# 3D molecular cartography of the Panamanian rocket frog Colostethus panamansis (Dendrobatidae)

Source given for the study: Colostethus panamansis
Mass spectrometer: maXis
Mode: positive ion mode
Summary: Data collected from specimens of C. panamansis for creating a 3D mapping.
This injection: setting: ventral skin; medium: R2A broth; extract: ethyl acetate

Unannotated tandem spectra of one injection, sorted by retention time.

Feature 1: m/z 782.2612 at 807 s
124.1010 [8%] | 129.1096 [5%] | 167.0693 [8%] | 223.0882 [9%] | 224.0840 [13%]
271.0038 [7%] | 285.0356 [10%] | 287.0350 [14%] | 299.0952 [12%] | 300.0932 [25%]
301.0878 [14%] | 355.1042 [34%] | 356.1039 [22%] | 357.1007 [29%] | 358.0996 [21%]
359.0663 [16%] | 360.0584 [9%] | 361.0559 [8%] | 362.0600 [12%] | 371.1372 [11%]
372.1338 [8%] | 373.1124 [7%] | 373.1404 [16%] | 374.1269 [8%] | 430.1371 [11%]
431.1274 [12%] | 432.1263 [7%] | 782.2637 [100%]

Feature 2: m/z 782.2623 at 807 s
167.0721 [27%] | 169.0724 [11%] | 223.0846 [24%] | 224.0796 [21%] | 226.0732 [11%]
269.0038 [10%] | 282.0810 [9%] | 283.0742 [11%] | 287.0376 [11%] | 295.1793 [10%]
299.0883 [29%] | 300.0869 [13%] | 301.0850 [15%] | 302.0903 [12%] | 355.1085 [25%]
356.1047 [37%] | 357.1012 [55%] | 358.1017 [39%] | 359.0583 [11%] | 359.0863 [13%]
360.0685 [12%] | 361.0590 [22%] | 371.1315 [17%] | 372.1338 [10%] | 375.1333 [13%]
429.1153 [10%] | 495.3093 [11%] | 782.2622 [100%]

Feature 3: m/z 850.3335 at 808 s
167.0697 [15%] | 191.0410 [8%] | 223.0791 [19%] | 223.1088 [13%] | 224.0872 [9%]
225.0723 [11%] | 227.0423 [7%] | 285.0380 [22%] | 299.0887 [75%] | 300.0858 [11%]
355.1026 [100%] | 356.1093 [32%] | 357.1060 [12%] | 359.0626 [41%] | 360.0596 [25%]
371.1393 [21%] | 372.1413 [11%] | 373.1212 [20%] | 415.0602 [8%] | 415.0857 [8%]
418.0663 [7%] | 429.1313 [26%] | 430.1323 [13%] | 445.1629 [11%] | 446.1706 [7%]
505.1610 [7%] | 811.6116 [8%] | 847.6776 [7%]

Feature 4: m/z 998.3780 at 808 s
223.0814 [24%] | 224.0809 [8%] | 225.0653 [13%] | 239.1193 [7%] | 240.1208 [6%]
281.0692 [6%] | 285.0336 [17%] | 297.1198 [9%] | 299.0897 [57%] | 300.0915 [10%]
301.0880 [9%] | 341.0423 [8%] | 355.1040 [100%] | 356.1028 [28%] | 357.1058 [14%]
359.0653 [47%] | 360.0587 [21%] | 371.1367 [54%] | 372.1401 [21%] | 373.1234 [20%]
415.0699 [8%] | 416.0927 [6%] | 429.1299 [47%] | 430.1365 [20%] | 431.1277 [17%]
445.1669 [23%] | 446.1628 [11%] | 503.1512 [8%]

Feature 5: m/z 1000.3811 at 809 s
167.0703 [12%] | 223.0797 [14%] | 225.0652 [14%] | 239.1171 [17%] | 267.0259 [11%]
285.0374 [15%] | 297.1131 [18%] | 299.0912 [43%] | 355.1031 [100%] | 356.1052 [27%]
357.0989 [22%] | 358.1086 [14%] | 359.0608 [42%] | 360.0593 [25%] | 361.0617 [13%]
371.1352 [71%] | 372.1340 [20%] | 373.1304 [16%] | 415.0794 [11%] | 429.1294 [44%]
430.1302 [23%] | 431.1245 [7%] | 432.1335 [10%] | 445.1607 [13%] | 446.1591 [9%]
447.1684 [10%] | 503.1455 [11%] | 504.1577 [7%]

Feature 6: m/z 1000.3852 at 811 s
167.0724 [6%] | 223.0883 [18%] | 239.1169 [6%] | 281.0798 [11%] | 285.0400 [13%]
297.1100 [10%] | 299.0919 [33%] | 300.0902 [10%] | 301.0775 [8%] | 303.0499 [6%]
355.1016 [100%] | 356.1028 [27%] | 357.0998 [27%] | 359.0598 [40%] | 360.0598 [18%]
371.1369 [48%] | 372.1371 [33%] | 373.1270 [14%] | 374.1179 [8%] | 375.1936 [6%]
417.0721 [7%] | 429.1310 [42%] | 430.1275 [15%] | 431.1238 [8%] | 445.1611 [14%]
503.1591 [7%] | 504.1627 [10%] | 505.1610 [7%]

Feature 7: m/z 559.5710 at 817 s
121.0737 [8%] | 123.0533 [17%] | 125.0767 [8%] | 134.0010 [5%] | 175.1234 [5%]
176.0824 [9%] | 179.0889 [7%] | 182.1107 [7%] | 243.0387 [6%] | 284.1312 [5%]
301.0826 [5%] | 335.1157 [7%] | 337.1305 [5%] | 337.1699 [5%] | 341.2581 [5%]
357.1411 [5%] | 379.1843 [5%] | 417.3970 [6%] | 423.1646 [8%] | 496.2769 [6%]
499.3760 [5%] | 502.4927 [6%] | 523.4275 [6%] | 537.0356 [5%] | 543.4572 [5%]
557.4825 [12%] | 557.5355 [9%] | 559.5716 [100%]

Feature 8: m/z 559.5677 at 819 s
101.0736 [8%] | 116.0567 [7%] | 137.0683 [6%] | 219.0493 [7%] | 227.2385 [6%]
228.0659 [6%] | 231.1548 [6%] | 247.0437 [6%] | 247.1898 [8%] | 270.2010 [6%]
281.1598 [9%] | 341.2324 [5%] | 359.1757 [7%] | 363.0888 [6%] | 363.1962 [8%]
365.0982 [6%] | 365.2125 [7%] | 411.3118 [8%] | 469.2600 [6%] | 471.2401 [6%]
541.3554 [6%] | 557.5000 [18%] | 557.6446 [6%] | 559.5719 [100%]

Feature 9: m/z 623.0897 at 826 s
120.0100 [10%] | 135.0850 [10%] | 175.0562 [10%] | 206.9883 [12%] | 229.9478 [10%]
247.1647 [10%] | 252.1164 [11%] | 269.0067 [10%] | 273.8621 [11%] | 289.0198 [14%]
309.9854 [15%] | 311.9834 [11%] | 331.9875 [14%] | 333.9869 [16%] | 386.1202 [12%]
393.0163 [9%] | 394.0117 [16%] | 414.0539 [9%] | 416.0161 [26%] | 451.3840 [11%]
476.0282 [47%] | 477.0504 [13%] | 478.0387 [47%] | 540.0571 [85%] | 558.0739 [18%]
602.0789 [11%] | 621.4257 [10%] | 623.0919 [100%]

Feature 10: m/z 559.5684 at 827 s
204.1267 [7%] | 205.0202 [9%] | 215.0144 [8%] | 229.1234 [9%] | 245.1100 [8%]
259.0909 [8%] | 298.0439 [6%] | 337.0251 [6%] | 348.2268 [6%] | 351.0731 [7%]
357.1991 [6%] | 362.1359 [7%] | 389.2821 [6%] | 393.1221 [7%] | 421.2296 [7%]
427.2694 [8%] | 435.2399 [7%] | 457.3125 [6%] | 491.4894 [7%] | 511.1800 [7%]
517.3500 [7%] | 518.3331 [6%] | 523.3082 [9%] | 539.2726 [6%] | 557.3607 [7%]
557.4114 [9%] | 557.4984 [20%] | 559.5704 [100%]

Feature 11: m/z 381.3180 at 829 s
126.1012 [9%] | 127.0997 [6%] | 160.0173 [8%] | 178.1047 [6%] | 180.1209 [10%]
194.1019 [7%] | 194.1582 [6%] | 200.8863 [6%] | 206.1380 [10%] | 209.1065 [7%]
225.1841 [9%] | 229.1123 [6%] | 234.1340 [22%] | 234.1718 [6%] | 253.1912 [8%]
263.1568 [7%] | 263.1998 [7%] | 264.1675 [7%] | 279.1932 [8%] | 291.1987 [77%]
292.2005 [10%] | 325.1617 [7%] | 325.2135 [7%] | 336.2604 [48%] | 337.0993 [7%]
337.2547 [20%] | 379.2916 [9%] | 381.3225 [100%]

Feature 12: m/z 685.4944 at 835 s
106.9727 [8%] | 131.0217 [10%] | 133.0044 [8%] | 145.1056 [7%] | 147.0186 [12%]
167.0586 [7%] | 176.0751 [8%] | 197.0934 [8%] | 207.0910 [6%] | 226.9751 [12%]
227.1097 [7%] | 251.0486 [7%] | 259.0647 [9%] | 285.0142 [12%] | 300.0424 [7%]
311.2010 [7%] | 328.0375 [6%] | 361.0393 [8%] | 389.1498 [7%] | 419.0361 [7%]
467.1869 [7%] | 560.5475 [7%] | 620.3032 [12%] | 626.3766 [7%] | 645.0554 [10%]
665.5612 [7%] | 669.5024 [7%] | 685.4973 [100%]

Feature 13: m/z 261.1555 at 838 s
125.0907 [5%] | 132.9995 [7%] | 135.0875 [6%] | 149.0787 [5%] | 151.1287 [5%]
153.0732 [6%] | 158.1182 [7%] | 165.1228 [6%] | 175.1070 [5%] | 179.1337 [11%]
183.1195 [6%] | 198.1004 [5%] | 204.0498 [5%] | 210.0370 [6%] | 216.1339 [5%]
217.1562 [5%] | 220.1962 [5%] | 244.1376 [6%] | 259.2263 [5%] | 259.2501 [5%]
261.1555 [100%]

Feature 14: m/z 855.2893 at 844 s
132.9957 [5%] | 216.9380 [10%] | 218.9355 [5%] | 225.9285 [6%] | 226.9752 [22%]
232.9176 [5%] | 251.0467 [6%] | 258.9823 [6%] | 287.0114 [4%] | 299.0925 [5%]
300.0920 [9%] | 301.1090 [5%] | 302.0917 [7%] | 344.8920 [6%] | 355.1041 [16%]
356.1043 [8%] | 357.1027 [6%] | 358.0982 [5%] | 359.0589 [12%] | 359.1009 [6%]
373.1357 [6%] | 375.1211 [5%] | 391.9604 [5%] | 419.1143 [5%] | 583.3318 [6%]
851.6248 [8%] | 852.6171 [5%] | 855.2836 [100%]

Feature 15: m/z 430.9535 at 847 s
128.9638 [4%] | 137.0838 [4%] | 158.9785 [100%] | 159.9849 [3%] | 161.0239 [4%]
165.1451 [5%] | 179.1171 [4%] | 197.0669 [5%] | 205.2111 [4%] | 217.1151 [3%]
226.9723 [43%] | 227.0481 [4%] | 227.9754 [5%] | 251.0098 [4%] | 257.0502 [3%]
273.1437 [4%] | 274.1552 [5%] | 312.3164 [4%] | 342.2345 [4%] | 371.2899 [4%]
385.1442 [4%] | 388.1967 [4%] | 429.3102 [4%] | 429.3477 [3%]

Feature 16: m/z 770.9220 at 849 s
158.9796 [17%] | 226.9726 [100%] | 227.9799 [4%] | 294.9693 [5%] | 362.9613 [20%]
430.9569 [12%] | 498.9461 [3%]

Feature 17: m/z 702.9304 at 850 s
158.9799 [20%] | 226.9729 [100%] | 227.9756 [3%] | 294.9648 [5%] | 362.9632 [12%]
430.9582 [7%]

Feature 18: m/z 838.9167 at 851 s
158.9798 [10%] | 226.9725 [100%] | 294.9650 [12%] | 362.9585 [47%] | 430.9541 [35%]
431.9594 [3%] | 498.9520 [10%] | 566.9329 [4%]

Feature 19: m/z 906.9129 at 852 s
158.9786 [7%] | 226.9722 [100%] | 227.9765 [4%] | 294.9660 [12%] | 362.9612 [57%]
363.9655 [3%] | 430.9537 [55%] | 431.9528 [3%] | 498.9478 [21%] | 566.9456 [9%]
567.9270 [2%] | 634.9357 [8%] | 702.9205 [4%] | 770.9271 [3%]

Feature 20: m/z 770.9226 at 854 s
158.9774 [12%] | 226.9729 [100%] | 227.9726 [5%] | 294.9693 [8%] | 362.9627 [22%]
430.9535 [15%] | 431.9601 [2%] | 498.9506 [5%]

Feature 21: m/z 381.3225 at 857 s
112.0812 [3%] | 126.1019 [13%] | 150.1039 [3%] | 157.1517 [4%] | 164.1220 [3%]
168.0814 [3%] | 178.1005 [6%] | 180.1188 [4%] | 181.1245 [3%] | 206.1340 [9%]
225.1833 [7%] | 226.1884 [3%] | 234.1336 [21%] | 235.1614 [4%] | 236.1479 [7%]
261.1900 [4%] | 263.1633 [8%] | 265.1818 [4%] | 279.1927 [11%] | 291.1974 [40%]
292.2003 [10%] | 293.2094 [5%] | 306.2460 [3%] | 320.2236 [4%] | 322.2387 [6%]
336.2584 [63%] | 337.2663 [5%] | 381.3220 [100%]

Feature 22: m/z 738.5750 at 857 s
109.1105 [6%] | 120.9795 [27%] | 121.1125 [8%] | 164.0236 [100%] | 164.0771 [6%]
165.0256 [5%] | 167.9961 [4%] | 182.0331 [6%] | 204.1589 [4%] | 413.2484 [6%]
442.2864 [4%] | 457.2863 [3%] | 480.2808 [4%] | 575.5598 [67%] | 576.5527 [19%]
577.5730 [5%] | 597.5428 [64%] | 598.5508 [32%] | 599.5557 [7%] | 640.2004 [6%]
695.5237 [45%] | 696.5368 [19%] | 697.5272 [12%] | 722.3365 [4%] | 734.5192 [5%]
735.5344 [16%] | 736.5354 [4%] | 738.5786 [57%]

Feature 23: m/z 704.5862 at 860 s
95.0934 [2%] | 97.1115 [3%] | 109.1107 [2%] | 123.1249 [5%] | 125.1432 [2%]
135.1279 [3%] | 149.1465 [2%] | 211.2502 [3%] | 226.9727 [3%] | 233.2442 [5%]
239.2582 [10%] | 253.0530 [2%] | 294.2056 [2%] | 294.3059 [9%] | 295.3146 [3%]
300.2294 [2%] | 313.2974 [2%] | 321.1885 [2%] | 325.2971 [5%] | 338.2126 [2%]
387.2143 [2%] | 426.9489 [2%] | 533.8679 [2%] | 563.5521 [100%] | 564.5604 [49%]
565.5602 [15%] | 586.2540 [2%] | 670.4127 [2%]

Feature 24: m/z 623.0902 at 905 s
269.9608 [4%] | 287.9758 [4%] | 289.9701 [9%] | 290.9564 [5%] | 291.9699 [5%]
329.9887 [5%] | 331.9839 [16%] | 333.9831 [6%] | 350.0049 [4%] | 351.9949 [8%]
352.9805 [5%] | 353.9916 [7%] | 374.0037 [4%] | 394.0094 [24%] | 396.0043 [4%]
414.0170 [17%] | 416.0123 [13%] | 416.9994 [4%] | 456.0313 [21%] | 458.0259 [8%]
476.0400 [24%] | 478.0366 [41%] | 479.0318 [6%] | 540.0587 [93%] | 541.0602 [12%]
558.0724 [31%] | 559.0736 [4%] | 623.0903 [100%]

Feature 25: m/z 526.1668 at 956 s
97.0373 [9%] | 110.0803 [5%] | 112.0637 [6%] | 129.1156 [7%] | 152.0712 [100%]
153.0704 [17%] | 156.9923 [6%] | 164.0743 [14%] | 176.0717 [29%] | 177.0800 [8%]
178.0935 [6%] | 194.0834 [54%] | 206.0879 [7%] | 218.0820 [10%] | 230.0929 [7%]
260.1057 [11%] | 278.1154 [37%] | 296.1265 [19%] | 297.1342 [7%] | 314.1393 [43%]
315.1426 [13%] | 339.7231 [5%] | 405.1721 [6%] | 421.6505 [7%] | 459.1685 [6%]
474.2667 [7%] | 500.2306 [6%] | 503.6702 [6%]

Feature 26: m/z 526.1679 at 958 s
97.0382 [10%] | 152.0696 [100%] | 153.0542 [3%] | 153.0735 [6%] | 164.0708 [3%]
166.1149 [3%] | 176.0685 [13%] | 194.0840 [38%] | 204.0700 [4%] | 205.1500 [3%]
206.0831 [4%] | 218.0946 [3%] | 221.1403 [3%] | 225.9863 [3%] | 248.1043 [5%]
260.1007 [9%] | 278.1136 [13%] | 279.1139 [4%] | 296.1237 [12%] | 314.1370 [56%]
315.1416 [9%] | 346.7174 [3%] | 356.3897 [3%] | 401.9377 [3%] | 409.2820 [3%]
422.7406 [3%] | 456.2337 [3%] | 470.9285 [3%]

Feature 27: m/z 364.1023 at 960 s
106.9023 [6%] | 130.0997 [6%] | 147.1311 [6%] | 152.0695 [100%] | 153.0596 [18%]
167.0585 [8%] | 172.9660 [7%] | 175.9955 [7%] | 178.0905 [18%] | 195.0187 [6%]
206.0774 [6%] | 213.0493 [5%] | 214.9308 [6%] | 215.0629 [5%] | 226.1238 [6%]
226.9803 [5%] | 228.9232 [5%] | 239.0554 [5%] | 243.0660 [6%] | 265.9794 [5%]
266.0009 [5%] | 274.1424 [5%] | 336.9194 [5%]

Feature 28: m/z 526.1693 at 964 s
97.0350 [5%] | 98.9902 [3%] | 152.0698 [100%] | 153.0750 [6%] | 164.0720 [8%]
176.0722 [21%] | 177.0748 [3%] | 190.0876 [4%] | 194.0855 [35%] | 195.0898 [4%]
206.0831 [3%] | 218.0891 [6%] | 230.0877 [5%] | 242.0872 [2%] | 248.0972 [3%]
260.0990 [6%] | 278.1125 [17%] | 296.1252 [12%] | 297.1253 [4%] | 314.1389 [52%]
315.1389 [9%]

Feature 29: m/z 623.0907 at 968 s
126.0034 [4%] | 245.9598 [3%] | 269.9598 [4%] | 287.9745 [4%] | 289.9696 [6%]
311.9752 [4%] | 331.9846 [9%] | 333.9830 [4%] | 351.9951 [8%] | 353.9899 [4%]
373.9975 [4%] | 394.0103 [19%] | 396.0052 [5%] | 414.0144 [14%] | 416.0097 [10%]
456.0306 [16%] | 458.0270 [5%] | 476.0386 [21%] | 478.0344 [30%] | 479.0313 [4%]
540.0580 [80%] | 541.0591 [8%] | 558.0704 [27%] | 559.0782 [3%] | 623.0905 [100%]

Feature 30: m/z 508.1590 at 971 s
115.0658 [7%] | 126.1061 [9%] | 128.0814 [13%] | 129.1091 [8%] | 135.0531 [9%]
152.0705 [76%] | 153.0494 [7%] | 178.0892 [11%] | 194.0803 [11%] | 204.0749 [9%]
206.0833 [9%] | 218.0931 [9%] | 233.1129 [9%] | 255.0208 [7%] | 260.0977 [16%]
265.1363 [8%] | 280.1271 [7%] | 296.1265 [100%] | 297.1322 [17%] | 298.1413 [25%]
344.9923 [8%] | 348.8273 [9%] | 366.0137 [10%] | 369.9339 [7%] | 373.2053 [8%]
417.1010 [8%] | 420.0522 [8%] | 421.0461 [8%]

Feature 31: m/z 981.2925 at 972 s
152.0719 [54%] | 188.0215 [5%] | 281.0899 [6%] | 364.1011 [18%] | 365.1027 [15%]
365.1761 [5%] | 370.1558 [7%] | 381.1655 [5%] | 414.0867 [11%] | 459.1864 [5%]
462.1899 [9%] | 471.2177 [7%] | 486.1961 [12%] | 546.2241 [9%] | 547.2183 [6%]
590.2350 [5%] | 605.9780 [6%] | 616.2067 [13%] | 618.1375 [7%] | 618.2062 [100%]
619.2076 [30%] | 620.2118 [11%] | 750.2130 [5%] | 752.6020 [7%] | 765.1468 [6%]
880.4423 [6%] | 900.4094 [6%] | 957.3341 [7%]

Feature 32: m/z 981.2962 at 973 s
152.0685 [19%] | 256.1136 [6%] | 314.1335 [13%] | 327.0916 [4%] | 364.0962 [13%]
386.0874 [6%] | 395.0714 [4%] | 414.0926 [6%] | 416.0893 [4%] | 432.0855 [5%]
458.1763 [4%] | 516.3254 [5%] | 517.1074 [4%] | 546.2087 [9%] | 547.2181 [5%]
548.1652 [6%] | 555.0605 [4%] | 572.1921 [7%] | 600.1876 [6%] | 616.2246 [6%]
618.2058 [100%] | 619.2108 [29%] | 620.2050 [13%] | 620.4124 [6%] | 640.2081 [4%]
661.2092 [4%] | 714.0305 [4%] | 765.1456 [5%]

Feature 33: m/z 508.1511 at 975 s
97.0367 [18%] | 110.0812 [8%] | 112.0630 [8%] | 136.0724 [8%] | 145.1123 [7%]
148.0785 [12%] | 152.0707 [87%] | 153.0824 [8%] | 162.1049 [7%] | 178.0457 [8%]
186.0256 [7%] | 205.1434 [10%] | 213.0397 [9%] | 218.0855 [7%] | 231.0898 [8%]
232.1000 [9%] | 268.1263 [7%] | 278.1166 [13%] | 295.1619 [7%] | 296.1248 [100%]
297.1302 [35%] | 298.1479 [30%] | 331.1964 [9%] | 344.4048 [9%] | 430.9713 [8%]
440.0755 [8%] | 449.1672 [7%] | 469.2143 [7%]

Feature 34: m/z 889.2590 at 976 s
135.0295 [8%] | 145.0685 [8%] | 152.0697 [55%] | 153.0762 [7%] | 194.0800 [6%]
195.0937 [7%] | 314.1409 [100%] | 314.2213 [7%] | 315.1378 [20%] | 316.1425 [8%]
328.2298 [8%] | 364.1035 [19%] | 365.1164 [7%] | 386.0847 [15%] | 387.2364 [7%]
397.0689 [6%] | 415.1701 [8%] | 487.1996 [8%] | 526.1666 [24%] | 595.8541 [10%]
618.2136 [7%] | 622.0995 [7%] | 645.5236 [7%] | 649.6844 [6%] | 704.0880 [7%]
721.2144 [6%] | 797.8892 [6%] | 822.3769 [10%]

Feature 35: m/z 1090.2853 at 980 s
145.0676 [4%] | 147.1224 [5%] | 151.9945 [4%] | 152.0718 [44%] | 153.0689 [4%]
174.0597 [4%] | 204.1131 [5%] | 308.1282 [6%] | 314.1488 [9%] | 364.1029 [100%]
365.1140 [9%] | 386.0911 [9%] | 420.1631 [4%] | 529.9700 [4%] | 541.2350 [4%]
594.1563 [5%] | 600.2740 [5%] | 618.2074 [11%] | 625.3345 [4%] | 727.1963 [23%]
793.3159 [6%] | 819.0610 [4%] | 834.0548 [4%] | 890.4507 [4%] | 896.4935 [5%]
922.1933 [4%] | 927.3817 [5%] | 929.8640 [4%]

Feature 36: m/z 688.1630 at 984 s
97.0421 [6%] | 104.0620 [3%] | 107.0477 [4%] | 152.0706 [100%] | 153.0552 [4%]
153.0768 [8%] | 155.0805 [4%] | 180.0662 [3%] | 184.0751 [3%] | 195.0597 [3%]
232.1171 [3%] | 235.0273 [3%] | 248.0966 [3%] | 249.1237 [5%] | 314.1371 [13%]
364.1011 [14%] | 365.0948 [4%] | 379.0114 [3%] | 394.0095 [3%] | 416.1098 [3%]
420.0809 [5%] | 463.6688 [4%] | 501.3448 [3%] | 539.1827 [3%] | 540.2928 [3%]
569.1868 [3%] | 582.2013 [4%] | 624.1041 [5%]

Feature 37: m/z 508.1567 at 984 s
97.0375 [8%] | 112.0574 [12%] | 142.0946 [12%] | 152.0248 [12%] | 152.0717 [100%]
153.0553 [8%] | 167.0978 [9%] | 176.0880 [7%] | 178.0800 [7%] | 181.0744 [6%]
203.0713 [11%] | 205.1376 [10%] | 218.0890 [10%] | 226.0278 [7%] | 246.0827 [10%]
250.1316 [8%] | 260.1033 [10%] | 262.0079 [6%] | 278.1300 [10%] | 287.0601 [7%]
288.0058 [9%] | 295.2307 [6%] | 296.1280 [88%] | 298.1369 [17%] | 310.0460 [7%]
417.6579 [7%] | 453.7259 [8%] | 465.0912 [6%]

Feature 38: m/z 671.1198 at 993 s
152.0691 [30%] | 157.0799 [7%] | 193.0764 [5%] | 195.0358 [5%] | 235.0232 [10%]
263.9803 [4%] | 266.9113 [5%] | 268.9828 [5%] | 292.1414 [4%] | 304.1346 [5%]
311.9989 [8%] | 333.0234 [5%] | 347.0174 [4%] | 347.0568 [100%] | 348.0647 [17%]
363.1958 [6%] | 380.0494 [5%] | 430.7020 [5%] | 444.6972 [5%] | 460.0842 [6%]
464.5414 [5%] | 494.7124 [5%] | 538.1263 [5%] | 558.9548 [5%] | 561.1468 [6%]
612.2799 [5%] | 622.0774 [7%] | 623.1182 [12%]

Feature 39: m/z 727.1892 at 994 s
135.0517 [9%] | 152.0704 [100%] | 153.0734 [10%] | 163.0774 [7%] | 262.1241 [5%]
306.0121 [7%] | 324.1842 [5%] | 344.2139 [7%] | 364.0981 [56%] | 365.1066 [8%]
402.0483 [5%] | 420.0677 [8%] | 438.0742 [17%] | 445.9677 [5%] | 498.9762 [5%]
509.2535 [5%] | 514.0764 [6%] | 515.1058 [5%] | 527.0018 [6%] | 557.0591 [5%]
572.9763 [6%] | 579.1635 [6%] | 609.2291 [7%] | 610.9489 [5%] | 622.0717 [6%]
622.1165 [8%] | 655.2372 [5%] | 709.0768 [5%]

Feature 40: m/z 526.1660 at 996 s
120.0936 [4%] | 152.0707 [100%] | 159.0884 [4%] | 164.0669 [5%] | 176.0721 [17%]
192.1245 [5%] | 194.0851 [26%] | 213.1005 [5%] | 219.1464 [6%] | 220.1588 [5%]
242.0927 [7%] | 244.1485 [5%] | 252.0756 [5%] | 258.0958 [6%] | 260.1008 [10%]
278.1050 [6%] | 285.0259 [8%] | 289.0110 [5%] | 296.1267 [16%] | 298.1086 [5%]
314.1397 [40%] | 315.1467 [10%] | 339.0700 [5%] | 352.0421 [6%] | 373.9584 [6%]
382.1821 [6%] | 393.7021 [7%] | 434.1716 [4%]

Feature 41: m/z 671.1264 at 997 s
112.0576 [5%] | 119.0220 [6%] | 120.9776 [6%] | 135.0454 [5%] | 136.0740 [8%]
152.0690 [26%] | 153.0789 [9%] | 163.9182 [5%] | 189.1041 [4%] | 198.0894 [5%]
201.1389 [5%] | 229.1688 [5%] | 249.0670 [6%] | 254.1942 [5%] | 295.1462 [5%]
347.0590 [100%] | 348.0611 [12%] | 349.0593 [5%] | 349.1049 [5%] | 404.1106 [6%]
438.1414 [5%] | 491.9061 [5%] | 511.1207 [5%] | 589.2529 [6%] | 591.2430 [5%]
622.0814 [15%] | 623.0881 [8%] | 623.1149 [11%]

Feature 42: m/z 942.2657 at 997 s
150.9883 [7%] | 152.0712 [22%] | 268.1684 [6%] | 296.1079 [7%] | 347.0559 [9%]
386.0834 [15%] | 404.0835 [6%] | 414.0831 [10%] | 432.0771 [8%] | 486.1799 [7%]
522.1569 [6%] | 572.1934 [9%] | 582.1933 [6%] | 586.1078 [7%] | 616.1881 [7%]
616.2325 [8%] | 618.1993 [100%] | 619.2133 [17%] | 620.2092 [10%] | 620.6519 [6%]
622.0769 [8%] | 622.3680 [7%] | 644.1081 [7%] | 653.1742 [7%] | 661.2922 [7%]
784.5869 [9%] | 834.1614 [8%] | 835.8976 [6%]

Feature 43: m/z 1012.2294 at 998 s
136.9440 [6%] | 152.0703 [55%] | 153.0685 [8%] | 272.1128 [5%] | 313.0786 [6%]
347.0557 [9%] | 348.1029 [7%] | 358.1362 [7%] | 363.1495 [5%] | 364.0978 [100%]
365.0982 [9%] | 366.0993 [5%] | 386.0917 [7%] | 421.0893 [5%] | 501.0871 [8%]
552.3398 [5%] | 557.0504 [8%] | 575.0604 [6%] | 589.2186 [5%] | 616.8627 [5%]
687.0973 [12%] | 688.1048 [8%] | 688.1849 [6%] | 702.0775 [5%] | 708.2506 [5%]
763.1129 [6%] | 899.9037 [7%] | 921.5955 [5%]

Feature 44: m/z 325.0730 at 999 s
96.0537 [3%] | 97.0369 [100%] | 98.0383 [10%] | 112.0540 [4%] | 113.0432 [28%]
115.0457 [5%] | 131.9827 [2%] | 136.0757 [10%] | 136.1417 [5%] | 138.0658 [3%]
148.0518 [5%] | 150.0683 [3%] | 164.0748 [2%] | 165.0808 [3%] | 167.0577 [5%]
168.0622 [3%] | 177.0129 [3%] | 181.0753 [4%] | 191.0576 [6%] | 209.9932 [4%]
223.9510 [3%] | 228.0799 [3%] | 236.9778 [3%] | 243.9158 [3%] | 259.1006 [3%]

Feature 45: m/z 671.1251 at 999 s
97.0374 [5%] | 112.0647 [4%] | 120.9729 [4%] | 149.1258 [4%] | 152.0698 [31%]
153.0756 [4%] | 195.1412 [5%] | 209.0746 [4%] | 235.0178 [8%] | 248.0094 [6%]
305.9973 [4%] | 347.0568 [100%] | 348.0579 [13%] | 348.1031 [5%] | 349.0627 [7%]
363.0187 [6%] | 420.0270 [5%] | 427.2114 [4%] | 436.1713 [6%] | 492.2536 [4%]
513.2028 [4%] | 518.9164 [4%] | 558.1063 [4%] | 562.0980 [6%] | 589.2011 [4%]
623.0819 [7%] | 646.0687 [4%] | 669.1417 [4%]

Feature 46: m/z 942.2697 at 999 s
112.0571 [9%] | 136.0754 [6%] | 152.0682 [23%] | 176.1353 [6%] | 232.1020 [6%]
299.1557 [9%] | 347.0735 [7%] | 364.0968 [13%] | 365.0703 [7%] | 386.0798 [14%]
414.0692 [6%] | 414.0978 [6%] | 458.1959 [6%] | 486.1763 [8%] | 505.2128 [7%]
517.0038 [8%] | 546.2493 [8%] | 572.2167 [9%] | 572.7391 [6%] | 601.1987 [6%]
616.2107 [14%] | 618.2054 [100%] | 619.2051 [16%] | 622.0821 [25%] | 641.1801 [6%]
776.3797 [6%] | 812.4673 [7%] | 880.2261 [7%]

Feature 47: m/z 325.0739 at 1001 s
96.0210 [4%] | 97.0362 [100%] | 98.0406 [12%] | 99.0350 [3%] | 112.0608 [4%]
113.0450 [14%] | 114.0518 [3%] | 124.0685 [3%] | 136.0719 [8%] | 138.0650 [2%]
141.1170 [3%] | 141.1357 [3%] | 144.0777 [4%] | 152.0686 [7%] | 155.0689 [2%]
163.0614 [3%] | 167.0587 [5%] | 179.0623 [3%] | 180.0895 [4%] | 181.1268 [3%]
191.0640 [3%] | 209.0812 [3%] | 213.0335 [3%] | 227.0896 [5%] | 230.0417 [3%]
230.9094 [3%] | 244.0389 [3%] | 307.2456 [3%]

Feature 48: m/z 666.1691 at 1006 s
97.0382 [13%] | 113.0425 [7%] | 130.0585 [4%] | 145.0277 [4%] | 152.0699 [7%]
177.0098 [7%] | 185.9241 [4%] | 203.0837 [6%] | 205.9830 [6%] | 227.0864 [10%]
231.0763 [5%] | 235.0207 [5%] | 282.1449 [4%] | 289.2302 [5%] | 325.0628 [12%]
325.1075 [5%] | 326.0711 [6%] | 389.0575 [5%] | 393.1650 [4%] | 418.0588 [5%]
424.8350 [5%] | 437.1778 [6%] | 478.0095 [4%] | 540.0630 [17%] | 541.0898 [4%]
618.2052 [6%] | 622.0846 [100%] | 623.0894 [12%]

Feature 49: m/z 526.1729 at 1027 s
97.0383 [4%] | 152.0710 [100%] | 153.0575 [4%] | 153.0800 [6%] | 164.0737 [16%]
165.0602 [4%] | 178.0902 [3%] | 194.0851 [37%] | 213.0337 [8%] | 218.0904 [6%]
248.0951 [5%] | 250.9999 [4%] | 251.9131 [4%] | 252.9287 [4%] | 260.1006 [9%]
278.1187 [11%] | 283.0139 [4%] | 283.9158 [3%] | 296.1269 [17%] | 312.1223 [7%]
314.1366 [28%] | 314.2456 [4%] | 339.0819 [6%] | 371.4154 [5%] | 384.9725 [4%]
404.1886 [4%] | 404.8964 [4%] | 478.8827 [4%]

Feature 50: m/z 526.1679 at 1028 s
112.0619 [4%] | 128.0548 [4%] | 151.9935 [4%] | 152.0697 [100%] | 153.0542 [11%]
153.0699 [12%] | 154.0540 [4%] | 176.0701 [5%] | 193.0700 [5%] | 194.0838 [29%]
204.0742 [5%] | 215.1547 [5%] | 218.0836 [12%] | 223.9162 [4%] | 230.0915 [8%]
252.0480 [6%] | 260.1036 [4%] | 270.8263 [5%] | 275.9763 [5%] | 278.1157 [19%]
279.1277 [4%] | 296.1333 [7%] | 312.1251 [5%] | 314.1413 [31%] | 316.1426 [4%]
320.1164 [4%] | 335.0456 [4%] | 365.1433 [4%]

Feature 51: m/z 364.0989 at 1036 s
97.0392 [4%] | 112.0637 [4%] | 126.0676 [5%] | 135.0412 [13%] | 135.0608 [6%]
152.0714 [100%] | 153.0589 [14%] | 158.0575 [5%] | 166.0992 [4%] | 174.9218 [6%]
176.9572 [4%] | 181.1088 [5%] | 205.9536 [4%] | 207.9145 [6%] | 230.8980 [5%]
242.9592 [5%] | 263.9629 [5%] | 266.0205 [5%] | 290.0301 [4%] | 295.8571 [4%]
322.9376 [6%] | 338.8283 [4%]
